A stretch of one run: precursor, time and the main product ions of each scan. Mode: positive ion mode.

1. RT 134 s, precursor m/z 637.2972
[167.0312 0.8%, 186.0741 1.1%, 195.0867 1.1%, 199.1160 1.1%, 201.1212 2.4%, 258.1862 30.0%, 259.1865 4.1%, 260.1900 1.1%, 263.1365 1.4%, 267.1252 1.2%, 302.1520 0.8%, 327.0767 0.9%, 434.2125 4.6%, 450.2186 1.0%, 458.1586 0.8%, 515.1472 0.9%, 634.0873 0.9%, 637.2969 100.0%]

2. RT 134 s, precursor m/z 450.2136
[199.1073 1.5%, 200.1158 0.7%, 201.1298 2.1%, 202.1332 0.6%, 217.1245 0.7%, 257.1816 1.2%, 274.1812 14.2%, 275.1852 2.8%, 276.1865 0.5%, 433.2076 0.9%, 450.2130 100.0%]

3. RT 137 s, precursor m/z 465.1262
[243.1367 5.9%, 252.1198 5.9%, 255.1026 4.6%, 259.1391 3.5%, 265.1190 3.3%, 270.1194 4.2%, 275.0976 3.1%, 280.1065 3.8%, 288.1962 18.0%, 295.1227 3.5%, 298.1194 100.0%, 299.1221 20.1%, 313.1409 47.6%, 314.1455 7.4%, 344.1033 21.1%, 345.1105 6.7%, 346.0918 3.7%, 465.1268 83.9%]

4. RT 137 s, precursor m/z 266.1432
[84.0391 11.2%, 85.0269 74.2%, 101.0653 13.6%, 123.0405 11.2%, 129.0640 11.2%, 130.0492 100.0%, 132.0527 15.5%, 136.0718 14.1%, 147.0725 21.8%, 176.1142 17.5%, 195.0892 10.7%, 205.0884 12.1%, 207.0603 38.3%, 210.9704 13.6%, 217.0435 18.9%, 221.0956 15.5%, 229.0986 11.2%, 247.1044 15.0%]

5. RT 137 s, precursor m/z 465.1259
[123.0443 29.4%, 124.0473 18.1%, 139.0378 100.0%, 159.0293 14.1%, 165.0508 29.1%, 273.0775 23.1%, 282.1303 14.7%, 289.0619 12.5%, 291.0891 57.8%, 297.8785 10.6%, 298.1199 80.3%, 299.1270 21.9%, 313.1446 96.6%, 344.1059 29.1%, 345.0423 16.9%, 345.1156 15.0%, 381.0516 15.0%, 465.1287 99.1%]

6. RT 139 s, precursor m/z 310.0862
[88.0358 2.8%, 130.0479 23.8%, 181.0425 100.0%, 182.0452 10.4%, 183.0372 2.6%, 310.0870 13.7%]

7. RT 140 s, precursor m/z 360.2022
[107.0463 50.4%, 139.0757 14.9%, 145.0626 9.6%, 147.0643 13.8%, 159.0171 9.1%, 163.0769 20.7%, 165.0870 14.1%, 167.1052 39.1%, 168.1206 11.3%, 176.0395 8.5%, 183.0689 17.6%, 185.1176 18.5%, 187.0718 10.7%, 194.0731 9.1%, 199.0981 8.8%, 295.1189 11.6%, 341.1097 11.8%, 360.2012 100.0%]

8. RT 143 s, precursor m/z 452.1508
[136.0719 1.6%, 149.0820 2.3%, 152.0887 12.9%, 153.0915 1.7%, 165.0956 3.9%, 257.1483 1.4%, 269.1474 1.5%, 271.1611 1.5%, 282.1583 1.7%, 284.1329 1.4%, 285.1429 36.5%, 286.1443 5.3%, 299.1619 4.2%, 300.1667 64.1%, 301.1693 13.0%, 331.1303 19.5%, 332.1337 3.5%, 452.1502 100.0%]

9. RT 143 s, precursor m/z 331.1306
[85.0242 3.9%, 135.0535 4.2%, 149.0578 50.1%, 150.0917 9.0%, 151.0978 17.9%, 154.0862 8.6%, 198.0560 14.7%, 212.0582 3.3%, 258.1322 4.7%, 282.1204 5.3%, 284.1364 5.1%, 285.1470 5.6%, 298.1485 4.5%, 299.1484 5.0%, 300.1631 6.2%, 316.1125 5.6%, 329.1262 4.6%, 331.1313 100.0%]

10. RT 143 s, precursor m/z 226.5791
[76.0175 4.9%, 86.9891 4.1%, 120.0094 12.6%, 120.0786 11.9%, 121.0161 6.6%, 122.0247 18.2%, 123.0312 12.7%, 150.0899 33.4%, 151.0854 10.6%, 152.0863 12.6%, 152.9899 11.6%, 153.9942 8.7%, 165.0995 4.7%, 166.0677 100.0%, 167.0685 5.6%, 168.1027 12.0%, 181.0367 10.0%, 182.0468 33.1%]

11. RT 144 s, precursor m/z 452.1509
[149.0824 2.7%, 152.0890 9.0%, 165.0957 3.9%, 255.1332 1.6%, 257.1477 1.7%, 269.1469 1.7%, 282.1556 1.9%, 285.1428 24.3%, 286.1495 5.1%, 299.1584 4.3%, 300.1669 63.7%, 301.1710 11.8%, 302.1449 3.1%, 330.1208 1.9%, 331.1315 19.3%, 332.1335 3.8%, 452.1502 100.0%]

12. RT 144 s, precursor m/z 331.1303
[149.0598 46.6%, 154.0801 4.1%, 166.0309 8.3%, 170.0816 5.1%, 173.1301 5.4%, 180.0342 18.3%, 181.0401 4.8%, 191.1447 4.8%, 198.0542 6.4%, 209.1586 6.2%, 221.0465 3.7%, 254.1042 3.7%, 281.1159 5.3%, 293.1458 3.9%, 314.0962 100.0%, 315.0988 17.4%, 316.1039 6.2%, 331.1288 47.2%]

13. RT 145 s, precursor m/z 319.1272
[94.0287 7.2%, 99.0397 7.5%, 127.0284 10.1%, 141.0841 11.1%, 149.0576 9.5%, 170.1206 8.8%, 210.0761 10.5%, 231.0248 8.2%, 231.1169 8.5%, 255.0717 12.7%, 262.0245 9.8%, 273.1260 9.8%, 285.1537 10.8%, 286.0770 9.5%, 300.1129 10.8%, 301.1160 13.4%, 317.1353 14.7%, 319.1297 100.0%]

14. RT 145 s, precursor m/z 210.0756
[105.0122 6.8%, 125.1109 4.4%, 135.0418 100.0%, 136.0427 5.7%, 140.0671 4.6%, 150.0309 6.3%, 152.0533 5.0%, 163.0033 7.8%, 163.1221 3.1%, 164.0745 3.5%, 168.0510 5.5%, 177.0583 12.7%, 180.0730 5.3%, 181.1325 10.9%, 186.9596 3.3%, 188.0582 3.0%, 191.0728 3.0%, 199.0896 6.3%]

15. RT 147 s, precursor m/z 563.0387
[196.0601 2.9%, 270.0241 3.1%, 271.0259 3.0%, 273.1193 6.2%, 287.0858 2.9%, 288.0816 3.1%, 292.9758 2.9%, 293.0128 100.0%, 293.1110 3.9%, 294.0124 14.3%, 295.0121 9.4%, 295.1386 2.7%, 311.0275 10.2%, 311.1516 3.3%, 334.0556 3.1%, 371.1718 3.1%, 421.0437 3.2%, 546.2368 3.1%]

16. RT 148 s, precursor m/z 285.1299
[85.0621 20.4%, 88.0414 37.1%, 91.0564 27.8%, 122.0565 25.0%, 146.0606 44.4%, 172.0368 15.7%, 177.0939 21.3%, 180.0494 24.1%, 215.1398 17.6%, 217.0276 16.7%, 217.1211 17.6%, 223.0947 20.4%, 226.0459 23.2%, 235.0476 20.4%, 239.0355 17.6%, 244.9409 18.5%, 267.1073 17.6%, 283.1243 100.0%]

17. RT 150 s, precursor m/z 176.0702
[77.0392 3.6%, 113.0548 3.8%, 113.0714 10.8%, 129.0884 2.8%, 129.9447 3.5%, 130.0633 100.0%, 131.0661 12.5%, 147.1194 2.5%, 149.0755 3.1%, 160.0278 3.6%, 165.0545 4.7%, 176.0721 72.1%]

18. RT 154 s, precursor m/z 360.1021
[134.0452 1.0%, 149.0696 17.8%, 150.0546 1.2%, 150.0740 1.4%, 163.0610 0.6%, 180.0078 1.0%, 180.0343 3.8%, 180.0654 2.8%, 181.0711 3.2%, 212.0377 14.1%, 213.0400 1.5%, 214.0351 0.8%, 312.0995 0.9%, 326.1154 1.1%, 327.1219 12.6%, 328.1219 2.1%, 358.0867 5.8%, 360.1021 100.0%]

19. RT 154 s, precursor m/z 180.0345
[107.0736 2.4%, 108.0728 2.7%, 110.0581 1.4%, 122.0555 4.6%, 128.9642 3.3%, 135.0756 2.4%, 136.0785 2.3%, 137.0135 3.6%, 139.0611 5.4%, 142.9670 1.8%, 147.0445 1.4%, 150.0529 9.4%, 152.9547 1.9%, 163.0565 6.6%, 165.0109 23.2%, 166.0528 2.8%, 168.0642 12.0%, 180.0340 100.0%]

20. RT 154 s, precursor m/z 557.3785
[116.0685 2.9%, 199.1132 2.8%, 231.0569 3.1%, 249.0722 3.8%, 260.1974 7.8%, 261.2022 100.0%, 262.2068 26.0%, 338.1159 3.8%, 343.0407 2.9%, 344.1044 7.0%, 347.2267 4.4%, 348.2509 3.6%, 355.1347 4.4%, 383.1301 3.7%, 427.0190 3.9%, 534.2767 2.9%, 537.0029 2.9%, 557.3786 14.0%]

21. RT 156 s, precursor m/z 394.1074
[152.0732 3.9%, 163.0756 8.1%, 181.0878 7.6%, 182.0903 5.2%, 221.0788 4.7%, 278.0935 3.9%, 279.1002 12.0%, 282.0910 4.1%, 294.1202 5.0%, 296.1047 7.8%, 297.1047 10.0%, 312.1349 44.4%, 313.1325 6.8%, 330.1464 4.6%, 376.0971 100.0%, 377.1031 13.4%, 378.0967 4.7%, 394.1078 81.3%]

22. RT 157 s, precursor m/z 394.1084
[149.0755 6.4%, 181.0826 10.8%, 182.0756 8.4%, 183.0997 13.0%, 199.0972 15.8%, 201.1107 16.5%, 221.0832 5.4%, 246.0500 6.4%, 254.0949 6.4%, 279.1021 10.8%, 296.1069 11.1%, 297.1030 15.8%, 312.1357 70.7%, 337.0987 5.7%, 376.0954 87.9%, 377.0982 15.4%, 392.2261 6.3%, 394.1075 100.0%]

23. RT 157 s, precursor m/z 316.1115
[105.0301 8.3%, 123.0657 3.0%, 136.0735 11.5%, 137.0820 6.5%, 149.0603 42.5%, 150.0642 6.4%, 154.0928 4.1%, 168.0464 24.5%, 170.0399 5.0%, 181.0451 4.0%, 227.1063 3.1%, 255.0356 3.7%, 258.0775 2.8%, 283.1438 4.6%, 284.1313 4.5%, 314.0982 6.0%, 314.1955 4.1%, 316.1135 100.0%]

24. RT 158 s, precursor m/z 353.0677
[109.0507 7.0%, 161.0964 7.0%, 162.0310 6.7%, 178.0774 7.0%, 184.0910 8.3%, 198.1294 7.5%, 199.0221 100.0%, 200.0302 9.1%, 216.0912 8.0%, 245.0349 8.0%, 256.0636 6.2%, 298.1396 7.8%, 298.7228 8.6%, 336.1501 8.9%, 344.1113 6.4%, 351.1351 7.5%, 351.1986 8.6%, 353.0694 50.1%]

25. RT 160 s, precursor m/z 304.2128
[85.0256 11.9%, 125.0942 3.2%, 130.0671 2.7%, 133.1042 3.4%, 143.1067 3.4%, 145.0461 5.0%, 159.0816 4.7%, 161.1134 2.8%, 162.1020 3.8%, 179.1058 3.2%, 188.0727 10.4%, 189.0885 4.8%, 207.1006 3.8%, 227.1321 7.1%, 259.1066 5.1%, 286.1112 3.1%, 287.0970 3.1%, 304.2131 100.0%]

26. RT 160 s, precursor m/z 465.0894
[266.0944 33.8%, 267.1031 8.0%, 282.0905 17.8%, 286.2067 21.1%, 287.1256 60.7%, 288.1307 9.9%, 295.0934 45.7%, 296.0937 20.0%, 299.0942 7.6%, 313.1050 56.5%, 314.1102 12.8%, 326.0618 39.0%, 344.0689 54.3%, 345.0828 16.8%, 462.2375 18.6%, 463.1586 13.5%, 463.2394 11.5%, 465.0944 100.0%]

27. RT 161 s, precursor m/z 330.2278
[85.0258 5.2%, 105.0291 6.4%, 133.0942 5.8%, 139.0708 5.4%, 149.0579 91.3%, 167.1077 11.3%, 218.0448 6.0%, 253.1428 10.3%, 275.0556 6.8%, 279.1531 5.0%, 281.0873 8.2%, 290.0782 6.2%, 291.0299 5.0%, 298.0016 5.6%, 314.1638 6.8%, 319.1024 5.4%, 328.2161 30.3%, 330.2305 100.0%]

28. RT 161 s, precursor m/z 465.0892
[119.0835 16.9%, 215.1042 36.4%, 268.1289 14.4%, 282.0895 21.5%, 286.1961 15.9%, 287.1244 100.0%, 288.1241 24.7%, 289.1411 30.6%, 291.1320 14.6%, 295.0944 36.6%, 296.0987 11.1%, 313.1060 68.5%, 327.0642 14.9%, 344.0680 61.6%, 444.2190 13.1%, 462.2214 25.0%, 463.2321 20.7%, 465.0866 83.1%]

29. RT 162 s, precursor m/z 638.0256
[232.0951 7.8%, 244.0991 5.9%, 285.1569 7.6%, 300.1655 11.3%, 303.1657 5.6%, 313.1496 9.2%, 331.1595 9.7%, 333.1467 8.5%, 337.1102 5.7%, 486.3028 7.1%, 543.3226 11.3%, 571.8113 6.9%, 575.1882 8.8%, 576.1799 9.7%, 632.0226 9.8%, 632.3524 9.2%, 632.6810 7.0%, 638.0255 100.0%]

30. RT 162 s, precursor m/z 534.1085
[192.0045 5.5%, 225.1090 8.1%, 234.0489 6.6%, 289.1126 6.3%, 300.1669 6.3%, 301.1555 6.5%, 311.0598 13.9%, 315.0898 4.9%, 340.0676 34.6%, 341.0674 13.9%, 342.0597 15.7%, 343.0640 7.4%, 358.0793 35.1%, 360.0776 10.9%, 444.0371 5.1%, 474.8105 5.7%, 532.1924 6.5%, 534.1074 100.0%]

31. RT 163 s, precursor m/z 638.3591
[130.0670 7.1%, 232.0939 21.3%, 309.1198 8.7%, 313.1553 12.9%, 331.1289 6.6%, 333.1440 8.0%, 466.2405 6.5%, 486.3010 15.2%, 515.2670 7.1%, 543.3307 10.6%, 544.3223 7.7%, 575.1823 27.0%, 576.1823 12.9%, 590.0128 9.2%, 590.3431 6.8%, 613.3683 8.4%, 632.3541 9.0%, 638.3584 100.0%]

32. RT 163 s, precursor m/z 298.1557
[105.0643 2.8%, 117.0732 3.5%, 121.0614 3.5%, 150.0949 4.8%, 172.0712 3.3%, 176.0965 3.5%, 193.1017 2.8%, 201.1289 3.3%, 204.1146 3.1%, 209.1177 3.2%, 215.1420 3.5%, 255.1236 4.5%, 255.9491 4.1%, 261.1023 2.9%, 266.1355 2.9%, 268.1088 7.0%, 283.1365 14.8%, 298.1563 100.0%]

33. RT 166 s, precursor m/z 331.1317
[105.0289 1.7%, 149.0589 20.6%, 150.0610 1.4%, 150.0895 2.6%, 165.0215 1.3%, 182.0617 2.0%, 190.9355 1.4%, 191.1003 1.2%, 213.1162 2.2%, 255.1319 1.3%, 271.0758 1.7%, 271.1471 1.6%, 272.1463 4.3%, 277.1801 1.4%, 282.1250 1.5%, 283.1289 4.8%, 329.2397 1.4%, 331.1313 100.0%]

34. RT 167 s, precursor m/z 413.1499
[122.0253 68.8%, 145.0997 8.6%, 181.0475 6.0%, 232.1077 16.5%, 235.0951 7.1%, 235.1357 6.6%, 239.1204 35.1%, 246.1280 6.4%, 253.1173 17.4%, 260.1234 16.9%, 262.1214 6.0%, 274.1197 100.0%, 275.1277 8.8%, 283.1278 64.0%, 284.1347 10.5%, 292.1316 9.8%, 353.1384 6.2%, 411.1989 6.9%]

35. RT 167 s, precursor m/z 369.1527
[126.0178 0.7%, 131.0840 0.7%, 149.0575 2.1%, 172.1502 0.7%, 181.0082 1.6%, 193.1200 22.0%, 194.0405 0.6%, 194.1215 2.1%, 198.9925 0.7%, 199.0187 4.9%, 201.1251 0.7%, 245.1189 0.7%, 247.1320 1.1%, 260.1678 0.6%, 349.1726 0.6%, 367.1441 0.6%, 367.1664 1.0%, 369.1528 100.0%]

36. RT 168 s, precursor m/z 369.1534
[113.0209 0.9%, 149.0531 1.0%, 154.1323 1.0%, 167.1527 0.9%, 193.1198 30.0%, 194.1220 1.5%, 195.1288 1.4%, 199.0233 8.4%, 211.1314 0.9%, 221.0405 0.9%, 247.1353 1.1%, 264.0865 0.9%, 271.1139 1.2%, 274.9389 1.4%, 287.1170 1.2%, 359.1234 1.0%, 367.1487 1.1%, 369.1531 100.0%]

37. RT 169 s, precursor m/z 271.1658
[83.0588 14.0%, 84.0751 6.5%, 101.0691 25.7%, 125.0944 21.8%, 129.0655 45.8%, 130.0484 100.0%, 130.0786 11.1%, 131.0472 10.4%, 142.1204 23.1%, 147.0759 97.2%, 148.0747 8.0%, 171.0322 7.5%, 173.0525 10.9%, 211.0896 22.5%, 212.0500 7.5%, 226.1428 7.3%, 254.1418 29.8%, 271.1677 63.5%]

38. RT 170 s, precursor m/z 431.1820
[124.0736 6.4%, 180.0978 10.5%, 183.1102 5.6%, 217.1595 5.9%, 218.0785 5.3%, 221.1534 11.4%, 229.0974 5.0%, 237.1857 23.1%, 247.0871 5.1%, 253.1423 33.4%, 254.1006 5.3%, 303.1685 15.8%, 306.0974 100.0%, 307.1024 18.1%, 323.1113 6.6%, 403.1310 6.6%, 429.1772 35.4%, 429.3284 7.6%]

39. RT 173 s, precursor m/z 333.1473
[120.0792 5.5%, 136.0739 2.3%, 149.0586 7.7%, 150.0892 11.6%, 151.0964 5.4%, 152.0875 14.7%, 168.1010 2.6%, 182.0639 35.1%, 183.0640 3.8%, 184.0613 1.8%, 253.1996 1.3%, 255.1615 1.5%, 271.2062 1.4%, 300.1658 8.5%, 301.1623 2.1%, 331.1333 4.3%, 331.2281 2.0%, 333.1460 100.0%]

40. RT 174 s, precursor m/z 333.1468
[85.0258 1.5%, 120.0794 3.7%, 136.0736 1.9%, 149.0582 7.1%, 150.0903 10.4%, 151.0983 5.1%, 152.0886 13.9%, 153.0948 1.9%, 168.0997 2.8%, 182.0636 40.8%, 183.0676 2.2%, 184.0634 2.0%, 285.1415 1.1%, 300.1661 9.9%, 301.1690 2.8%, 331.1311 4.8%, 331.2275 1.3%, 333.1467 100.0%]

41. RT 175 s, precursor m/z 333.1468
[120.0797 2.5%, 136.0742 2.4%, 149.0583 14.7%, 150.0883 10.0%, 151.0969 5.7%, 152.0879 8.8%, 166.0297 2.3%, 182.0616 23.7%, 184.0632 3.3%, 282.1184 2.0%, 283.2150 1.6%, 291.1198 2.0%, 295.2036 1.7%, 300.1679 5.1%, 313.2155 1.7%, 331.1319 7.7%, 331.2083 2.4%, 333.1465 100.0%]

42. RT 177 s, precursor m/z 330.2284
[86.0952 0.8%, 109.0992 6.4%, 110.1006 1.1%, 127.1098 10.2%, 145.0487 3.1%, 149.0564 4.3%, 150.0604 1.0%, 150.0979 0.9%, 169.1305 1.2%, 182.0607 1.2%, 217.1250 1.2%, 235.1307 0.9%, 271.1575 3.1%, 272.1569 2.0%, 283.1532 0.8%, 313.1493 1.0%, 328.2074 1.3%, 330.2285 100.0%]

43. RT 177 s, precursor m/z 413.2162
[128.0649 4.8%, 141.0157 11.6%, 173.1328 4.5%, 175.0810 5.3%, 203.1741 9.6%, 217.0265 4.8%, 217.1609 4.2%, 219.1784 12.2%, 228.9446 5.3%, 235.1291 11.0%, 235.1665 4.5%, 237.1867 100.0%, 238.1861 15.8%, 285.1230 5.6%, 301.1361 4.7%, 411.1635 7.2%, 411.2172 4.8%, 413.2156 14.5%]

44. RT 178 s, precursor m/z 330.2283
[109.1005 6.2%, 119.0752 1.7%, 127.1110 15.2%, 133.0636 1.7%, 149.0568 16.9%, 154.9414 1.6%, 158.0475 1.5%, 182.0624 2.1%, 199.1065 1.7%, 207.1465 1.6%, 223.9759 1.9%, 253.1395 1.8%, 271.1555 6.4%, 288.1299 2.0%, 313.1612 1.6%, 313.2180 1.9%, 328.2218 3.1%, 330.2291 100.0%]

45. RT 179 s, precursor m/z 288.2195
[81.0664 4.4%, 85.0248 24.8%, 99.1127 4.3%, 113.0601 5.5%, 131.0854 5.2%, 168.0680 5.7%, 174.9713 4.3%, 190.9822 6.3%, 199.1093 4.3%, 207.1451 5.5%, 213.1122 5.5%, 228.0910 5.2%, 229.1431 34.7%, 229.1825 4.4%, 230.1540 6.5%, 262.9023 5.4%, 265.0731 5.4%, 288.2181 100.0%]

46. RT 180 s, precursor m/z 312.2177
[85.0252 8.2%, 123.1150 9.1%, 124.1193 0.7%, 144.1031 0.8%, 149.0611 0.8%, 149.0948 0.5%, 151.1098 3.1%, 169.1231 0.9%, 251.1302 1.1%, 253.1446 12.7%, 254.1460 1.4%, 310.2029 10.0%, 312.2178 100.0%]

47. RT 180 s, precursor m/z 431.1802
[113.1099 6.2%, 139.1080 17.2%, 149.1332 6.8%, 161.0581 6.2%, 166.0907 11.9%, 187.1431 7.0%, 193.0881 8.5%, 205.1553 9.1%, 220.0985 6.4%, 234.1132 8.9%, 241.0878 16.8%, 241.1774 9.8%, 255.0985 8.9%, 297.1575 7.9%, 306.0973 100.0%, 307.0951 10.2%, 389.1789 7.0%, 400.1768 6.4%]

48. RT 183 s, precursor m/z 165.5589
[100.0632 29.9%, 127.0587 35.8%, 145.0431 41.8%, 147.0132 46.3%, 148.0714 100.0%, 150.0080 58.2%, 157.0462 44.8%, 158.0424 32.8%, 163.0198 40.3%, 163.0596 41.8%]

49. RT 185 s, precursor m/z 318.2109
[95.0836 20.9%, 119.0820 17.2%, 121.0971 12.5%, 161.1349 22.9%, 163.1493 25.9%, 175.1488 13.8%, 177.1685 11.5%, 187.1499 58.9%, 205.1554 30.0%, 221.1523 15.5%, 223.1078 12.5%, 223.1701 100.0%, 224.1705 13.1%, 242.1917 12.8%, 301.1858 51.2%, 303.1775 13.5%, 316.1851 16.8%, 318.2112 72.4%]

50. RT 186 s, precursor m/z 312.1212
[85.0257 25.8%, 125.0563 2.6%, 149.0616 2.2%, 149.0928 9.1%, 157.0501 3.2%, 209.0882 2.6%, 230.0658 5.6%, 247.1698 2.3%, 251.1272 5.6%, 252.1357 3.1%, 253.1401 6.5%, 254.1478 2.6%, 271.0947 3.9%, 273.0946 2.5%, 277.1497 2.8%, 310.1494 2.1%, 310.2026 100.0%, 312.1219 57.0%]

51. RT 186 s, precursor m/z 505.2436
[144.0678 7.7%, 199.0215 50.3%, 215.1429 10.4%, 217.0347 21.1%, 237.0014 8.0%, 244.9096 9.2%, 247.1333 9.2%, 275.2030 10.7%, 291.1669 8.0%, 299.0398 10.7%, 311.2063 8.6%, 321.8310 9.8%, 329.2127 9.2%, 332.2292 8.0%, 338.6724 8.0%, 347.2111 11.0%, 503.2175 9.8%, 505.2442 100.0%]

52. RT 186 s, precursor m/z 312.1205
[85.0255 29.1%, 121.0997 5.6%, 144.0981 2.2%, 149.0579 5.0%, 157.0483 2.2%, 251.1287 12.3%, 252.1336 2.3%, 253.1471 2.8%, 277.1524 3.7%, 310.2022 100.0%, 312.1224 34.3%]

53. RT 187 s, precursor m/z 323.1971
[75.0934 12.1%, 158.8963 2.7%, 167.0664 2.2%, 171.0747 2.7%, 177.0530 3.6%, 183.0735 2.6%, 185.0946 2.8%, 192.0753 2.3%, 200.1255 3.2%, 213.1284 11.6%, 215.1482 2.8%, 216.1397 2.5%, 227.1410 6.8%, 228.9572 3.9%, 237.1905 2.2%, 240.0921 2.9%, 265.0592 3.6%, 323.1977 100.0%]

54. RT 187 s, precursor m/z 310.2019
[79.0506 0.8%, 85.0253 17.9%, 111.0420 0.7%, 121.0990 4.8%, 125.0578 0.7%, 131.0831 0.7%, 144.1013 1.8%, 149.0960 2.9%, 150.0991 0.6%, 167.1078 1.5%, 251.1283 13.3%, 252.1299 2.0%, 310.2022 100.0%]

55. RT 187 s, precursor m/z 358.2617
[83.0191 6.2%, 85.0273 7.9%, 137.0635 6.4%, 137.1353 6.6%, 151.1033 7.0%, 163.0856 5.6%, 179.1374 7.5%, 231.1328 5.6%, 257.1552 5.5%, 269.1190 6.6%, 279.1432 5.3%, 281.1786 7.2%, 285.1895 5.5%, 289.0615 6.0%, 318.1387 8.7%, 329.1025 6.6%, 343.1747 5.1%, 358.2593 100.0%]

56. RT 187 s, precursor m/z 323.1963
[75.0920 11.3%, 115.1257 10.9%, 120.0788 9.3%, 123.0553 7.0%, 148.0518 7.3%, 171.0748 7.0%, 202.1420 9.9%, 214.1287 7.9%, 227.1447 19.5%, 237.0958 7.3%, 276.1219 10.6%, 277.0507 7.3%, 277.1428 8.3%, 293.0921 8.6%, 301.1315 7.9%, 304.1558 9.3%, 321.1579 8.9%, 323.1971 100.0%]

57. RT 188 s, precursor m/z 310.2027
[79.0502 0.8%, 85.0257 18.5%, 86.0298 0.6%, 93.0681 1.2%, 111.0426 1.1%, 121.0983 2.2%, 144.1022 0.6%, 149.0949 4.2%, 251.1273 11.3%, 252.1287 2.4%, 253.1361 0.6%, 310.2025 100.0%]

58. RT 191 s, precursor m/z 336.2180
[85.0248 14.3%, 91.0526 2.7%, 119.0778 3.0%, 123.1123 2.6%, 133.0632 2.3%, 147.1135 7.9%, 148.1128 2.1%, 152.0426 2.1%, 157.0508 3.6%, 175.1106 9.2%, 195.0423 2.3%, 221.0715 2.3%, 223.1476 2.4%, 229.1407 2.1%, 277.1425 16.3%, 278.1493 2.9%, 334.1052 2.6%, 336.2188 100.0%]

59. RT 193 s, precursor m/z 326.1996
[85.0256 65.0%, 121.0598 17.5%, 165.0872 65.0%, 167.0812 18.1%, 173.1300 16.9%, 176.1538 12.7%, 183.1015 100.0%, 184.1090 13.9%, 200.9505 13.9%, 213.0821 15.1%, 227.1455 13.9%, 239.1917 19.9%, 251.0769 15.1%, 253.2233 19.9%, 254.9655 13.9%, 267.1245 98.8%, 279.1236 15.1%, 309.2243 16.3%]

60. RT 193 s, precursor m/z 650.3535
[157.0028 5.6%, 194.0384 4.9%, 226.0532 5.1%, 246.1178 6.4%, 277.1072 6.2%, 316.1216 6.6%, 337.1046 100.0%, 338.1092 25.9%, 338.2568 5.6%, 360.0061 5.3%, 411.0012 4.9%, 436.0246 6.4%, 494.2254 6.0%, 507.1566 5.1%, 536.0010 5.3%, 561.1161 7.5%, 575.1026 4.9%, 650.3533 64.6%]

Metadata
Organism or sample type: Homo sapiens
Instrument: maXis
Material: urine
Clinical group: healthy
Title: DrugMetabolism
Tags: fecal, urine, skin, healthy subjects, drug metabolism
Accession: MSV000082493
